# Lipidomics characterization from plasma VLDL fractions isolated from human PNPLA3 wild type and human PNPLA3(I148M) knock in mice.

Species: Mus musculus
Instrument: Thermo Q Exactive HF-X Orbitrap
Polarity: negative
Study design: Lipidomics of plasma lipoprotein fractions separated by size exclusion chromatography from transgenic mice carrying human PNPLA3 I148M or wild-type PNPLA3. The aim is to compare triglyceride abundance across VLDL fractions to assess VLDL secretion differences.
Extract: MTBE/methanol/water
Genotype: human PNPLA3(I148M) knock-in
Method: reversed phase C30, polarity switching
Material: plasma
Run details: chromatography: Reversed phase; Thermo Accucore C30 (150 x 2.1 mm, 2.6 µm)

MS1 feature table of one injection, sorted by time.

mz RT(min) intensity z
504.8756 12.37 1.7e5 -
505.9036 12.37 1.7e5 -
474.9078 12.37 1.4e5 -
422.9368 12.37 1.3e5 -
551.8832 12.37 1.0e5 -
592.8298 12.37 8.5e4 -
699.6188 12.37 7.5e4 -
501.9100 12.37 7.2e4 -
362.8760 12.37 6.7e4 -
407.1689 12.37 6.3e4 -
590.8328 12.38 1.9e5 -
526.8169 12.38 1.5e5 -
267.0679 12.38 1.3e5 -
918.6150 12.38 1.2e5 1
372.1273 12.38 1.2e5 -
507.2077 12.38 1.1e5 -
397.3689 12.38 1.0e5 -
414.1245 12.38 1.0e5 -
496.9736 12.38 9.4e4 -
425.4006 12.38 9.1e4 -
474.9331 12.40 1.4e5 -
537.8673 12.40 1.0e5 -
317.0967 12.40 8.9e4 -
219.0983 12.40 8.3e4 -
735.5815 12.40 7.8e4 -
534.9304 12.41 1.4e5 -
483.4427 12.41 1.1e5 -
355.0870 12.41 9.8e4 -
239.0670 12.41 8.6e4 -
762.6017 12.41 7.3e4 -
369.1030 12.43 1.4e5 -
722.6176 12.43 1.3e5 -
550.9451 12.43 1.3e5 -
248.7295 12.43 1.2e5 -
238.0078 12.43 1.1e5 -
793.6300 12.43 1.0e5 -
229.0495 12.43 9.7e4 -
278.1110 12.43 6.5e4 -
231.0484 12.43 6.1e4 -
622.8618 12.44 1.9e5 -
443.1514 12.44 1.2e5 -
876.5225 12.44 1.1e5 -
248.8263 12.44 1.0e5 -
624.8595 12.44 8.3e4 -
610.8431 12.44 8.1e4 -
367.1352 12.46 1.3e5 -
455.1518 12.46 9.9e4 -
280.0898 12.46 8.7e4 -
325.1845 12.46 8.2e4 -
540.9239 12.46 7.0e4 -
314.1092 12.46 6.7e4 -
813.5991 12.47 1.8e5 1
224.8145 12.47 1.4e5 -
809.5389 12.47 1.3e5 -
652.8290 12.47 8.4e4 -
642.8072 12.47 8.1e4 -
304.9144 12.47 6.8e4 -
576.8827 12.49 6.2e4 -
245.9889 12.50 5.4e4 -
552.9427 12.52 1.1e5 -
838.9497 12.52 9.2e4 -
311.1690 12.52 9.2e4 -
385.1344 12.52 7.0e4 -
453.1366 12.52 6.3e4 -
249.1203 12.53 8.9e4 -
236.9298 12.55 1.0e5 -
640.8102 12.55 7.7e4 -
212.9878 12.55 4.0e4 -
248.8306 12.56 1.1e5 -
247.7957 12.56 1.1e5 -
756.9452 12.56 9.0e4 -
248.7297 12.58 8.5e4 -
294.9538 12.58 7.2e4 -
414.9854 12.58 6.9e4 -
202.9178 12.58 5.4e4 -
458.8946 12.58 5.2e4 -
285.9093 12.59 8.2e4 -
229.1078 12.59 4.2e4 -
250.9806 12.61 1.3e5 -
303.9139 12.61 9.1e4 -
439.8891 12.61 5.0e4 -
838.9484 12.62 9.7e4 -
560.8764 12.62 9.3e4 -
840.9456 12.63 6.0e4 -
590.8972 12.65 6.8e4 -
353.9548 12.66 9.7e4 -
249.2140 12.66 7.3e4 -
253.1450 12.66 7.3e4 -
301.5258 12.66 6.6e4 -
500.9067 12.66 5.6e4 -
414.1242 12.68 6.4e4 -
224.8178 12.70 1.4e5 -
582.9087 12.70 8.2e4 -
466.9447 12.70 7.2e4 -
534.9317 12.70 6.4e4 -
357.1530 12.70 6.3e4 -
216.1175 12.70 4.2e4 -
403.0932 12.71 9.3e4 -
735.5816 12.71 8.1e4 -
649.5534 12.73 1.3e5 -
640.8101 12.73 8.9e4 -
350.8678 12.74 9.2e4 -
248.8320 12.74 8.4e4 -
231.0483 12.74 6.2e4 -
852.5762 12.75 1.1e5 -
300.0816 12.75 7.6e4 -
586.8373 12.75 4.9e4 -
452.9230 12.77 1.2e5 -
325.1844 12.77 1.0e5 -
701.5852 12.77 7.3e4 -
634.8809 12.78 7.1e4 -
202.9178 12.78 5.1e4 -
224.8148 12.80 1.3e5 -
467.9481 12.80 6.1e4 -
250.1594 12.83 1.1e5 -
650.5572 12.83 6.6e4 -
616.8697 12.83 4.8e4 -
224.8180 12.84 1.3e5 -
362.9414 12.84 8.3e4 -
248.9378 12.86 1.7e5 -
482.9578 12.86 9.3e4 -
200.9189 12.87 8.4e4 -
212.9106 12.89 1.7e5 -
237.0756 12.89 9.3e4 -
507.2078 12.89 5.9e4 -
542.8544 12.89 5.7e4 -
588.8357 12.89 4.2e4 -
219.0983 12.92 9.2e4 -
642.8075 12.92 7.2e4 -
393.9433 12.92 4.7e4 -
652.8287 12.93 9.2e4 -
362.8760 12.93 8.9e4 -
355.0869 12.93 8.7e4 -
840.9452 12.93 8.6e4 -
317.0965 12.93 8.2e4 -
701.5846 12.95 9.3e4 -
814.6017 12.95 7.5e4 -
202.9178 12.95 5.1e4 -
453.4317 12.97 9.0e4 -
399.9602 12.97 6.9e4 -
458.8947 12.97 6.1e4 -
828.5766 12.99 1.3e5 1
403.0931 12.99 9.4e4 -
612.5941 12.99 6.0e4 -
369.1030 13.00 1.1e5 -
247.7957 13.00 9.4e4 -
311.1691 13.00 8.2e4 -
688.9570 13.00 6.4e4 -
209.1540 13.00 6.2e4 -
386.1296 13.00 4.8e4 -
249.9639 13.02 1.3e5 -
212.9649 13.02 7.0e4 -
278.1110 13.03 6.5e4 -
294.9537 13.05 1.1e5 -
371.9015 13.05 6.5e4 -
446.9066 13.06 1.8e5 -
224.8137 13.06 1.4e5 -
248.8290 13.06 1.2e5 -
514.8936 13.06 1.2e5 -
304.9144 13.06 7.9e4 -
582.8821 13.08 8.6e4 -
303.9141 13.08 8.0e4 -
710.6513 13.08 6.4e4 -
466.9445 13.08 6.1e4 -
249.1198 13.09 9.8e4 -
756.9452 13.09 7.5e4 -
467.9487 13.09 6.2e4 -
301.5262 13.09 5.4e4 -
731.6234 13.11 1.2e5 -
257.9394 13.12 1.3e5 -
397.3690 13.14 7.4e4 -
346.9972 13.15 1.1e5 -
358.0862 13.15 7.8e4 -
636.8780 13.15 5.5e4 -
301.1156 13.17 5.8e4 -
285.9092 13.17 5.7e4 -
218.0780 13.18 1.0e5 -
249.1160 13.18 9.6e4 -
634.8810 13.18 8.6e4 -
245.9889 13.18 8.1e4 -
314.1088 13.18 7.6e4 -
668.8432 13.18 6.5e4 -
267.0680 13.19 1.2e5 -
287.0695 13.19 1.1e5 -
642.8075 13.19 8.7e4 -
457.1671 13.19 8.2e4 -
227.0281 13.19 7.6e4 -
399.1500 13.19 7.3e4 -
470.9132 13.19 6.2e4 -
369.1032 13.21 1.5e5 -
414.1247 13.21 1.1e5 -
610.8427 13.21 9.5e4 -
427.1563 13.21 9.2e4 -
562.8748 13.21 9.1e4 -
329.1581 13.21 8.8e4 -
490.8589 13.21 8.3e4 -
480.9611 13.21 6.5e4 -
413.0908 13.21 5.9e4 -
257.1252 13.21 5.7e4 -
538.8613 13.22 1.9e5 -
